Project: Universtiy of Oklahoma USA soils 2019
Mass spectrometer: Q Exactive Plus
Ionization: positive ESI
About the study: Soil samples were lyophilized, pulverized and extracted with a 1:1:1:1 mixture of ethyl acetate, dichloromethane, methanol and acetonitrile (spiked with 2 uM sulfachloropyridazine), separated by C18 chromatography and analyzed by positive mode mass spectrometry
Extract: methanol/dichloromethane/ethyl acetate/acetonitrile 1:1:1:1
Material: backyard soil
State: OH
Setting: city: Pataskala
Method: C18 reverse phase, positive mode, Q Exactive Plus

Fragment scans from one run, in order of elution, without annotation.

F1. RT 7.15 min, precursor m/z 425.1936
90.977 4
165.052 10
220.934 1
236.098 1
288.921 1
313.068 12
383.291 1
425.193 100

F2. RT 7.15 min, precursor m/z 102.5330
56.965 100
70.013 11
79.018 37
88.024 21

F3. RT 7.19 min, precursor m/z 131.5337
69.071 5
86.097 100
99.004 12
122.019 23

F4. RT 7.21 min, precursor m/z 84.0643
56.050 100
67.055 4
69.058 3
72.075 5

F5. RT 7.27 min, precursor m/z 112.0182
56.966 16
61.040 6
68.008 7
70.030 5
75.928 4
77.013 22
84.081 4
86.019 8
89.002 100
95.024 6
98.007 63
100.012 4
112.018 8

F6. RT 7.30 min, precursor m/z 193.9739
58.066 20
70.988 3
107.049 18
135.044 100
152.947 2
176.070 4

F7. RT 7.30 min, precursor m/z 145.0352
60.987 2
62.930 40
69.952 11
78.998 5
84.960 2
97.008 7
103.956 13
121.966 100
122.019 63
145.035 16

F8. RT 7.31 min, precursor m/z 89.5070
61.029 7
72.045 19
72.081 100

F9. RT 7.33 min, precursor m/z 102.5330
56.965 100
70.013 4
79.018 47
88.024 23

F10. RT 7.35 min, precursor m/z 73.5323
56.050 100
56.058 13
57.034 43
71.554 10

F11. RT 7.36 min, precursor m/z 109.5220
69.045 3
70.086 3
72.938 5
77.999 13
86.007 5
87.004 100
90.948 3
96.010 10
98.014 4

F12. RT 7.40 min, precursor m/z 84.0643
56.050 100
64.918 3
67.055 5
72.074 4

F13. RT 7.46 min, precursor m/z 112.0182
56.050 4
56.966 13
61.040 4
77.013 15
84.081 5
86.018 4
88.005 6
89.002 100
95.024 4
98.008 69
100.011 6
112.018 29

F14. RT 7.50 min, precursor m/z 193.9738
58.066 24
107.049 19
135.044 100
152.946 6
170.957 2
176.070 5

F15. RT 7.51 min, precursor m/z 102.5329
56.965 100
70.013 13
79.018 48
88.023 25

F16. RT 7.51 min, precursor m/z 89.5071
61.029 16
70.066 6
72.045 7
72.081 100

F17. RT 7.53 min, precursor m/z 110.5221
56.966 6
60.045 3
69.045 6
72.938 7
77.999 15
78.999 2
79.018 3
83.061 2
87.004 100
88.005 36
88.024 6
90.948 5
93.045 3
96.010 12
97.010 21
99.014 10

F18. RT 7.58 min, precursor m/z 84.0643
52.894 4
56.050 100
69.058 4

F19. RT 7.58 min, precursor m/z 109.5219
69.045 4
69.960 3
72.938 4
77.999 15
86.007 3
87.004 100
90.948 3
93.045 2
96.010 10
98.014 5

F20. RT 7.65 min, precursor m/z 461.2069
51.925 4
53.936 3
57.034 4
69.071 3
127.112 7
167.104 7
189.016 14
299.125 16
315.120 14
325.118 3
352.014 3
425.229 100
454.461 4
461.209 88

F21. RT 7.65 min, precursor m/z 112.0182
51.064 2
56.050 3
56.965 5
61.040 3
68.008 3
69.071 2
73.049 2
77.013 5
79.997 3
84.081 9
88.004 3
89.002 100
95.025 3
98.008 47
100.012 2
107.013 4
112.018 20

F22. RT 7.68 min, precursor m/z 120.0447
56.050 6
74.061 9
102.092 100
103.054 7
120.045 10

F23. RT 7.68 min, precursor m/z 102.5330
56.966 100
60.045 2
70.013 13
79.018 37
88.023 18
92.122 2

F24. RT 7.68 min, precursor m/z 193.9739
58.066 24
107.049 18
135.044 100

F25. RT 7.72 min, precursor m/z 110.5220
56.966 4
69.045 7
70.066 4
72.938 9
77.999 11
78.999 4
87.004 100
88.005 58
90.948 4
93.045 3
96.010 12
97.010 31
99.014 12

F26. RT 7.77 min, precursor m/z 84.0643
56.050 100

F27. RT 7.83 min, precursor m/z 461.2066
70.997 9
108.080 2
117.834 2
125.096 2
127.112 5
129.043 2
149.023 8
167.103 3
173.049 2
189.016 11
191.059 8
299.124 4
315.121 3
335.103 3
425.230 100
461.206 74

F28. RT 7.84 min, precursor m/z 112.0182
56.965 3
70.066 3
77.013 7
79.997 4
86.018 3
88.005 9
89.002 100
95.024 2
97.010 2
98.008 77
100.012 4
101.012 4
112.018 31

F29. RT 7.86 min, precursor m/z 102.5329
56.965 100
70.013 11
79.018 40
88.024 18

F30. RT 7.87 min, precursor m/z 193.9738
58.066 21
107.049 20
135.044 100
170.957 2
176.069 4

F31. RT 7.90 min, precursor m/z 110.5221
56.965 4
69.045 10
70.066 4
72.938 6
77.999 13
78.999 3
83.061 3
87.004 100
88.005 75
90.948 5
93.045 4
96.010 13
97.010 46
99.014 8

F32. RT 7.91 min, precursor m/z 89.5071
61.029 7
72.045 23
72.081 100
85.967 4

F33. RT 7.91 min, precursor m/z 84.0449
56.050 23
84.045 100

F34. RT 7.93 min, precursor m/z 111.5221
55.979 4
69.071 5
88.005 100
89.002 45
94.949 4
97.010 58
98.007 30

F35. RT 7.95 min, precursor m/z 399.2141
63.061 2
74.088 1
81.070 2
84.960 3
129.054 2
139.073 2
230.819 2
287.088 11
328.252 2
399.214 100

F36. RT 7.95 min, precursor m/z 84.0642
54.024 4
56.050 100
80.102 4

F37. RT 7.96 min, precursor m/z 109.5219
67.055 3
68.994 2
69.045 6
72.938 4
74.998 2
77.999 11
86.007 3
87.004 100
90.948 3
96.010 12
98.014 10

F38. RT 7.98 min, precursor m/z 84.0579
56.050 75
67.055 3
71.075 5
71.078 3
84.056 100

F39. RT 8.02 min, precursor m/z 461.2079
125.096 2
149.023 2
167.103 4
189.016 3
301.140 3
313.105 3
348.730 2
425.229 100
455.891 2
461.209 18

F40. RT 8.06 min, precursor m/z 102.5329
56.965 100
70.013 8
79.018 41
88.024 20

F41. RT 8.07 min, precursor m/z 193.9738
58.066 25
107.049 22
135.044 100
176.070 3

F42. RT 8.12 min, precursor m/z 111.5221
70.066 4
78.999 3
87.015 2
88.005 100
89.002 40
97.010 39
98.007 25
100.012 3
106.015 3

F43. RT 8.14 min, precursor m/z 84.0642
56.050 100
67.988 3

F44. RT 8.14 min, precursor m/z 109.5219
67.055 3
68.050 2
69.045 9
72.938 4
74.998 5
77.999 13
82.065 2
86.007 3
87.004 100
90.948 3
93.045 3
96.010 12
98.014 15

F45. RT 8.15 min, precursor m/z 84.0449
56.050 23
84.045 100

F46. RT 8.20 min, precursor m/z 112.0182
59.931 2
70.066 3
79.997 3
88.005 8
89.002 100
95.024 6
97.010 2
98.008 66
100.012 2
101.012 6
112.018 25

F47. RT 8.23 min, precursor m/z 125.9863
56.965 3
68.050 2
84.045 3
84.960 100
85.076 6
102.971 20
120.981 3
125.986 8

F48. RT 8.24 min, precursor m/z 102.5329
56.965 100
60.045 2
70.013 5
79.018 39
88.024 16
89.000 2

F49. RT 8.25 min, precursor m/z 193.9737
58.066 25
107.049 18
135.044 100
176.071 4

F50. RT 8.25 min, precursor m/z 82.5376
51.233 2
56.050 100
69.488 27
69.492 9
75.887 2

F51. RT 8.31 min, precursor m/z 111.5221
56.965 3
57.935 2
70.041 3
70.065 12
78.999 2
88.005 100
89.002 39
95.024 2
97.010 58
98.008 31
106.015 2

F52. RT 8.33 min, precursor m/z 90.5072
70.066 4
72.081 100

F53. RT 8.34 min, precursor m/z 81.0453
54.035 71
79.055 42
81.045 100

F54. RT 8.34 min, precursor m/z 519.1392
73.047 31
91.058 52
114.073 15
149.045 27
167.055 44
190.071 6
221.084 2
225.043 15
227.021 2
239.094 6
266.999 13
281.050 13
283.030 22
299.061 100
322.079 2
344.976 26
359.027 10
367.992 3
415.035 18

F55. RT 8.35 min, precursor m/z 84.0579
56.050 72
84.056 100

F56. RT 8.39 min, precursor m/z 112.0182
70.066 4
79.997 2
84.081 4
88.005 7
89.002 100
95.024 2
98.007 63
100.012 5
101.012 5
107.013 3
112.018 35

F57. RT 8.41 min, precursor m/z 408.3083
57.071 7
61.887 6
81.019 100
94.027 44
108.042 9
144.979 6
150.088 6
164.105 10
165.019 10
166.022 11
178.121 10
192.137 10
206.153 8
212.178 7
220.166 8
221.175 27
236.161 9
250.177 88
266.173 10

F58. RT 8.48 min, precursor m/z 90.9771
55.624 40
60.594 38
65.039 98
71.303 100
80.422 43
84.466 38
85.532 40

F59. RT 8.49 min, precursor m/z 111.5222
70.066 7
78.999 5
88.005 100
89.002 43
97.010 61
98.008 27
100.012 5

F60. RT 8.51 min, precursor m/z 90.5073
70.066 6
72.081 100

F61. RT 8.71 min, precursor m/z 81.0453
53.039 6
54.035 100
79.055 21
81.045 78

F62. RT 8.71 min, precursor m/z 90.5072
63.989 3
70.066 6
71.074 7
72.081 100

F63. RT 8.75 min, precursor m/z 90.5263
65.039 5
70.066 5
71.907 7
72.081 100
73.085 4
84.989 4
